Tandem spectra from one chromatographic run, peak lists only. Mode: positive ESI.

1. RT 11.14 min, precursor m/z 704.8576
mz,intensity
108.0900,33
115.0808,53
175.1389,43
186.1323,75
215.1558,43
244.1782,32
331.2252,37
351.2440,34
371.2556,34
371.7549,31
380.2618,60
380.7605,86
389.2671,100
409.2834,75
438.3034,67
447.3094,96
467.3248,67
496.3445,67
496.8506,49
505.3501,73
524.8605,34
525.8768,39
554.3978,72
563.3975,50
621.4438,55
670.4807,33
679.4865,62
680.4866,38
701.4951,42
701.8406,84
702.1703,38
702.5091,56

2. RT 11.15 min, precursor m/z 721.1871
mz,intensity
115.0806,2
175.1398,2
373.2508,1
373.7504,2
375.2493,2
380.2625,1
389.2661,2
402.2740,3
409.2835,2
409.7811,1
431.2957,3
431.7947,1
433.2955,1
438.3063,2
438.8026,1
447.3102,2
460.3181,2
460.8250,2
467.3294,1
467.8279,3
489.3380,2
490.3354,1
491.3395,3
496.3487,2
505.3541,2
518.3608,2
525.3696,1
547.3850,2
549.3862,2
554.4011,2
563.3997,1
576.4059,2
621.4417,2
665.4667,2
721.1872,100

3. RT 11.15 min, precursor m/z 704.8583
mz,intensity
115.0806,38
117.0957,100
186.1332,39
255.1662,28
313.2113,50
351.2357,33
380.2572,69
389.2663,78
409.2810,37
438.3040,93
447.3071,81
467.3261,74
467.8251,42
468.3246,32
495.3472,32
496.3510,59
496.8495,74
505.3561,63
525.3690,37
554.8961,28
555.4014,30
563.4004,68
583.4074,36
613.4410,34
621.4420,60
622.4359,38
641.9665,29
679.4873,60
685.7269,36
701.8401,54
702.1790,52
702.5000,49

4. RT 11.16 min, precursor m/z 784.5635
mz,intensity
103.0804,4
117.0956,3
197.1237,6
255.1936,3
315.1956,4
347.2163,3
351.7504,4
371.2499,4
395.2588,4
438.3042,3
438.8062,3
446.2961,5
447.3037,3
468.3127,3
468.8153,4
496.8475,3
497.3362,5
498.3266,4
504.3471,4
525.3577,4
546.3768,4
554.3811,3
584.9139,5
692.0091,3
695.4877,3
706.1773,4
706.4937,5
735.5277,3
735.8732,5
736.1856,4
736.5287,4
736.8749,3
737.5367,4
765.2133,4
782.8602,3
784.5616,100

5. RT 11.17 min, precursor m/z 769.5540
mz,intensity
99.0850,5
115.0777,5
117.0976,7
118.1016,4
157.1273,4
186.1317,9
389.2654,4
403.8260,4
409.2774,6
417.2777,7
438.2948,7
438.8323,5
446.2947,6
447.3052,6
463.3045,4
467.3269,8
475.3204,6
482.3285,5
496.3409,5
504.3437,6
504.8486,5
512.3480,4
516.3832,4
525.3647,7
533.3699,6
562.4025,5
563.3873,5
583.4370,4
598.4158,4
720.8516,20
721.1839,17
721.5225,12
721.8527,14
722.1981,5
760.0252,4
769.5560,100

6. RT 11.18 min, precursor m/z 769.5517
mz,intensity
117.1139,5
175.1385,5
314.2068,5
315.2021,4
347.2141,5
351.2329,8
351.7407,6
359.2272,6
373.2584,6
388.2503,6
389.2731,7
409.7915,6
417.2771,9
417.7900,6
431.2938,9
438.2975,5
446.3015,9
447.3087,5
460.3236,5
467.3227,6
504.3521,10
505.3443,6
525.3738,7
533.3665,7
548.9037,5
562.4008,6
563.3851,10
641.4566,7
679.4891,5
695.4700,7
706.1793,7
720.8535,16
721.1835,40
721.5208,17
721.8511,11
769.5504,100

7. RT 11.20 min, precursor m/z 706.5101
mz,intensity
117.0955,3
175.1393,3
233.1819,2
313.2087,2
342.2315,2
351.2400,1
371.2539,1
380.2601,2
380.7643,1
389.2641,3
390.2691,1
400.7769,1
409.2806,4
409.7815,1
410.2802,2
438.3024,4
438.8025,2
439.3068,2
447.3088,4
467.3265,5
467.8277,2
496.3491,4
496.8449,3
505.3525,3
506.3558,1
525.3695,3
554.3900,2
563.3969,2
564.4039,2
621.4423,2
622.4509,2
679.4880,3
680.4908,1
706.5104,100

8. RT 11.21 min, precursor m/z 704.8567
mz,intensity
117.0950,25
157.1100,34
175.1394,26
186.1292,42
255.1678,28
273.1962,25
313.2104,53
331.2233,27
351.2367,29
380.2591,72
380.7595,44
389.2636,68
409.2832,79
409.7822,50
429.2984,25
438.3056,100
438.8092,53
439.3058,26
447.3089,77
467.3269,60
467.8228,47
496.3477,54
496.8464,48
497.3511,27
503.3374,25
505.3533,91
525.3657,33
525.8701,37
554.3909,30
563.3954,54
583.4124,35
621.4426,54
679.4841,87
680.4865,31

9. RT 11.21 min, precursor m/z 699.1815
mz,intensity
117.0960,58
175.1391,53
215.1339,25
331.2244,27
342.2358,26
350.2336,28
351.2363,39
351.7397,32
371.2589,26
379.2534,28
380.2608,30
380.7621,45
389.2656,43
409.2877,56
409.7801,45
429.3032,38
437.3007,39
438.3051,67
438.8036,39
447.3111,100
466.3120,32
467.3267,56
467.8354,52
487.3353,45
496.3490,36
496.8494,28
505.3523,59
524.3633,26
525.3706,55
525.8662,32
554.3894,45
554.8857,25
563.3962,30
564.3998,24
612.4272,25
679.4813,28

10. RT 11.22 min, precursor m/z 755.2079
mz,intensity
117.0970,6
143.0954,4
175.1390,6
216.1557,4
238.8230,5
244.1768,7
293.1987,4
366.2452,6
390.2607,5
394.2527,5
409.2808,6
431.2963,6
450.2931,4
452.3119,5
453.3083,4
467.8112,6
482.8298,5
483.3051,6
511.8503,6
540.3668,6
569.4033,6
598.4223,9
651.4633,5
656.4767,7
680.4876,7
700.2580,5
706.1731,16
706.5110,40
706.8428,25
707.1727,7
707.5111,7
711.2442,5
738.5504,4
751.5247,4
752.2279,5
755.2079,100

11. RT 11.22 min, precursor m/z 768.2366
mz,intensity
87.0461,33
117.0955,55
158.9748,35
215.1514,35
249.1781,34
331.2230,31
351.2343,29
371.2513,29
380.2570,29
388.7662,35
405.2593,33
409.2770,35
409.7709,28
417.2856,27
417.7787,43
447.3124,46
460.3169,32
467.3260,33
467.8184,30
475.3159,45
496.8450,29
504.3483,28
504.8471,28
519.3307,38
525.3617,37
533.3645,64
562.3746,30
568.9112,28
591.9024,31
620.4248,36
695.4744,27
706.4937,36
720.8525,71
721.1880,89
721.5216,100
721.8597,39

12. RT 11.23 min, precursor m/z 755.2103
mz,intensity
117.0949,6
175.1386,4
255.1685,6
313.2054,5
361.2271,4
380.2529,6
389.2650,6
395.2642,6
402.7794,8
409.2798,6
409.7778,5
419.2742,6
423.7731,6
424.2885,4
438.3038,6
438.7993,5
447.3050,5
453.8090,6
460.3260,5
460.8250,5
467.3252,6
468.8228,5
482.3314,5
482.8337,5
483.8390,4
505.3531,7
511.3524,6
540.3690,4
554.3860,5
651.4704,5
706.1713,15
706.5063,29
706.8450,27
707.1750,16
707.5186,8
755.2104,100

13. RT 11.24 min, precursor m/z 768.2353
mz,intensity
99.0879,36
175.1412,44
186.1310,53
233.1883,68
351.2359,45
371.2556,40
389.2641,40
405.2580,45
408.2780,37
417.2820,55
419.2814,41
424.7845,39
431.8044,53
433.2911,55
438.3089,91
438.8130,59
446.3018,42
446.8001,42
447.3082,37
463.3127,38
467.8243,35
475.3209,85
504.3426,41
505.3521,69
562.4069,35
569.4037,40
576.3939,38
591.4231,46
621.4483,38
696.4855,39
706.1578,43
720.8422,81
721.1863,61
721.5237,100
721.9201,47
765.9932,36

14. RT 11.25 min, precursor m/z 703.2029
mz,intensity
115.0807,24
117.0954,43
175.1401,32
186.1297,29
233.1839,26
313.2097,42
331.2227,34
351.2384,48
351.7425,23
371.2552,27
380.2609,52
380.7635,37
389.2660,76
409.2823,75
409.7827,53
429.3017,28
438.3022,100
438.8033,45
447.3107,82
467.3280,69
467.8255,56
468.3295,40
496.3483,74
496.8515,23
505.3527,62
506.3560,24
525.3698,72
525.8715,29
554.3953,36
563.3967,48
583.9095,29
621.4435,64
679.4828,69
680.4872,35
700.2368,33
700.4902,31

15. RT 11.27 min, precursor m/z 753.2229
mz,intensity
186.1362,10
197.1281,13
233.1827,16
259.1823,10
337.2230,12
361.2356,10
389.2668,12
390.2662,11
395.2657,15
402.2811,10
409.2848,17
419.2813,13
438.3146,14
453.3112,13
453.8067,14
466.3197,11
467.3271,16
481.3263,14
482.3293,17
496.3464,11
505.3504,11
511.3534,13
540.3757,21
540.8914,12
569.4019,13
569.9161,10
621.4548,10
699.4537,11
706.1713,76
706.5089,100
706.8431,60
707.1768,24
707.8368,10
709.4907,11
737.5281,13
750.2037,12

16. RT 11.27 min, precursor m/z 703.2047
mz,intensity
99.0845,21
117.0952,44
157.1269,19
175.1407,27
186.1294,18
233.1833,29
313.2108,26
331.2197,25
342.2313,19
351.2367,30
371.2548,25
380.2594,61
380.7570,17
389.2653,60
390.2685,18
409.2829,53
409.7821,38
438.3030,89
438.8083,49
447.3090,100
448.3137,27
467.3293,77
467.8276,40
496.3496,58
496.8487,43
505.3530,43
506.3575,19
525.3712,21
554.3916,25
554.8921,24
563.3967,35
583.4149,21
621.4426,48
679.4861,47
700.2353,25
700.4885,28

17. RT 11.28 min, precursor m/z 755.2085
mz,intensity
99.0852,5
117.0968,5
143.0955,2
172.1136,2
186.1282,4
230.1547,4
263.1879,2
361.2296,3
371.2560,2
395.2653,3
409.2867,3
409.7836,4
424.2855,5
424.7904,4
447.3072,3
453.3137,3
453.8124,4
460.3199,3
467.3303,4
467.8287,3
482.3300,6
511.3549,3
535.3672,3
540.3780,3
549.3743,3
651.4580,4
679.4963,3
706.1754,5
706.5121,10
706.8417,11
707.1766,5
707.5060,4
709.4879,3
737.5319,3
738.5241,2
755.2096,100

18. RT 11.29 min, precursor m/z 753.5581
mz,intensity
115.0826,11
172.1145,12
175.1367,19
186.1313,14
313.2076,13
357.2407,11
366.2436,15
371.2536,18
389.2658,10
395.2622,13
409.2776,13
424.2924,19
424.7942,12
437.2945,11
438.3008,14
453.3088,17
467.3248,13
477.3235,15
491.3432,11
505.3539,11
511.8582,12
525.3691,12
540.3781,14
593.4039,14
598.4207,13
627.4393,17
651.4545,13
706.1733,88
706.5085,100
706.6830,11
706.8398,28
707.1763,50
707.5122,28
709.4970,13
750.5372,12
750.7913,11

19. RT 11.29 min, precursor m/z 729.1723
mz,intensity
117.0967,13
154.0638,9
163.0066,10
204.0969,10
221.0113,11
267.0529,8
288.2664,10
369.7786,8
377.1048,9
380.2732,11
438.3134,11
447.3094,12
467.3173,9
545.3929,9
553.3842,10
593.9075,8
687.1476,19
687.4973,17
705.1913,9
706.1769,100
706.5059,95
706.6550,9
706.8426,82
707.1759,54
707.5287,23
711.4770,8
711.7440,12
720.5309,9
725.5175,16
725.7753,10
725.8580,23
726.0057,9
726.1860,30
726.5258,16
726.8392,14
727.1999,9

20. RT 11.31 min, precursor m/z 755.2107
mz,intensity
115.0789,3
117.0935,2
172.1168,2
215.1535,2
361.2302,2
366.2416,2
380.7566,2
395.2666,3
409.2799,3
424.2874,3
438.3065,3
438.8130,2
447.3092,2
453.8104,3
467.3306,2
468.3160,3
482.3317,3
482.8271,2
496.3489,4
505.3596,2
511.3528,2
525.3684,2
540.8752,2
547.3846,2
569.3947,3
598.4103,2
605.4171,2
679.4871,4
706.1731,7
706.5092,8
706.8393,9
707.1780,5
707.8404,2
737.5296,3
755.2081,100

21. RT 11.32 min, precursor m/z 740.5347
mz,intensity
157.1076,5
179.1246,4
186.1284,4
247.8283,4
322.2137,5
343.2317,4
375.2468,11
380.2548,6
389.2604,5
409.7839,4
431.2910,7
432.2928,5
433.2910,4
447.3029,5
460.3185,4
477.3134,5
489.3373,6
489.8467,5
491.3305,4
496.3473,7
518.8555,4
525.3681,6
546.8702,5
549.3817,8
563.3906,4
583.4031,6
605.9282,5
665.4662,5
677.4595,4
721.1685,4
721.8441,5
722.0204,4
736.4885,4
737.2749,5
737.5284,7
740.5321,100

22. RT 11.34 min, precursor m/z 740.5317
mz,intensity
115.0794,4
157.1277,4
186.1356,3
267.1861,4
313.2135,4
342.2313,3
351.2345,4
375.2478,3
380.2630,3
402.2750,3
402.7831,3
409.2836,6
431.2891,4
431.7954,5
438.8007,4
447.3089,3
460.8210,3
467.3237,4
518.8692,4
545.3795,3
547.3738,3
554.3788,3
576.4052,5
576.8977,3
605.9267,3
634.4865,3
634.9504,4
665.4643,5
680.4915,4
720.8430,4
721.1857,3
737.5155,4
738.5228,3
740.5342,100

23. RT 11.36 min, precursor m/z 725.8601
mz,intensity
157.1258,5
175.1363,7
273.1941,5
291.2247,4
313.2178,5
331.2153,6
351.2315,6
380.2652,6
381.2646,5
387.2503,4
389.2704,4
409.2800,7
438.3043,13
438.8078,8
447.3160,9
467.3217,6
467.8292,7
496.3436,6
505.3581,9
525.3727,9
554.4038,6
554.8882,5
563.3945,8
583.4012,5
613.4463,5
679.4792,7
680.4791,5
685.4794,6
706.1765,10
706.5089,22
706.8533,16
707.1868,7
711.4930,5
721.8528,7
722.1855,6
725.8596,100

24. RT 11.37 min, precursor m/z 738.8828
mz,intensity
117.0933,68
208.1454,44
219.1685,52
313.2144,44
351.2385,43
373.2557,53
389.2605,68
402.2700,96
402.7753,48
409.2834,74
409.7864,65
431.2968,100
431.7921,46
433.2982,47
438.3051,60
447.3082,71
467.3185,44
489.3388,51
491.3391,45
496.3495,68
496.8523,48
505.3585,75
518.3606,72
525.3724,54
547.3861,67
547.8830,47
548.3729,55
549.3853,62
563.3983,81
576.9207,47
621.4405,43
634.9669,50
735.8783,66
736.5121,43
736.7788,48

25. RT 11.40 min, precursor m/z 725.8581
mz,intensity
99.0838,2
117.0950,2
175.1416,3
197.1213,4
233.1838,5
273.1993,3
351.2386,3
354.9932,2
380.7604,4
389.2708,4
409.2832,6
409.7838,4
438.3004,7
438.8107,3
440.2823,3
447.3113,3
458.3127,2
467.3175,3
467.8285,3
487.3422,3
496.3427,7
525.3668,3
554.8936,2
563.4083,3
583.4181,6
583.9171,3
621.4366,5
641.9540,3
679.4874,4
703.4676,3
706.1736,6
706.5174,7
706.8476,3
722.8450,3
725.8596,100

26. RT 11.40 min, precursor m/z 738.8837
mz,intensity
117.0951,47
177.1230,35
233.1837,44
313.2107,34
373.2638,41
375.2458,46
380.2615,63
402.2790,64
409.2808,100
431.2980,37
431.8016,54
438.3022,48
438.8093,38
447.3041,69
460.3201,70
460.8206,53
467.8226,38
489.3326,55
491.3495,53
496.3472,44
505.3562,48
518.3570,34
519.3690,37
525.3757,32
547.9020,31
548.8900,45
549.3881,33
563.3931,33
575.4004,46
665.4712,34
679.4901,43
723.5142,42
735.8582,37
736.5323,36
737.0267,61
737.1761,38

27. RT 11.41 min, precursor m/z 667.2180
mz,intensity
89.0636,23
133.0902,32
166.1003,22
221.0107,24
351.2450,36
373.2434,26
380.2469,25
381.2416,22
403.2734,23
411.2588,21
421.9547,23
439.9348,25
440.2935,37
446.2999,43
470.1805,27
473.9514,24
476.3087,23
479.3165,21
488.7675,24
490.8259,23
497.3296,33
525.9002,24
534.0925,25
546.3769,29
548.3649,24
562.4037,30
620.0718,25
622.9315,23
628.4363,25
664.4620,22
665.4616,29
667.2187,100

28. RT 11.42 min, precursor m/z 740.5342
mz,intensity
179.1246,2
266.1949,2
273.1970,2
313.2088,2
331.2287,2
351.2347,2
373.2498,2
375.2508,2
380.2608,2
380.7633,2
389.2667,2
402.2737,3
409.2818,4
431.2938,4
431.8021,4
433.2927,3
438.3058,3
447.3061,3
460.3188,4
460.8234,2
467.3291,3
467.8272,3
489.3381,3
489.8437,3
496.3470,4
518.3626,4
518.8749,2
547.8908,4
549.3743,2
554.8998,2
621.4382,2
679.4861,3
680.4904,3
723.5125,3
737.5287,2
740.5358,100

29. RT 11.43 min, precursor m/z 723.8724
mz,intensity
117.0963,88
157.1092,42
157.1284,41
175.1373,43
186.1288,82
255.1676,42
313.2157,52
322.2104,38
351.2386,97
380.2600,80
380.7650,80
389.2655,84
409.2844,71
438.3050,100
438.8049,71
447.3071,89
467.3262,100
467.8274,38
487.3400,42
496.3483,67
496.8478,42
503.3330,41
505.3516,57
525.3724,87
525.8779,53
554.8947,57
583.4057,38
621.4427,59
679.4911,52
680.4895,67
720.8521,37
721.1868,47
721.5146,49

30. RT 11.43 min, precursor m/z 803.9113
mz,intensity
158.0949,11
186.1270,10
209.7939,9
308.1971,9
310.2211,11
326.7347,9
331.1950,10
343.7097,9
409.1768,10
409.2799,13
409.7843,10
410.2553,10
438.3137,11
439.2903,11
447.3104,13
460.8170,9
469.3323,16
489.3402,14
497.3344,13
511.3583,10
518.3637,13
519.3781,11
525.3514,20
554.3850,10
598.4226,15
706.5287,10
726.1557,10
734.1932,10
739.5483,10
740.5527,10
740.8687,14
754.8792,15
755.5521,15
755.8763,18
759.8277,10
803.9027,100

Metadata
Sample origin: Mus musculus
Mass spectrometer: maXis
Sample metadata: treatment: drinking water only (control); treatment stage: Post-treatment; method: C18 reverse phase, positive ESI LC-MS/MS; time: day after treatment: d12; material: feces
Keywords: Metabolomics
Repository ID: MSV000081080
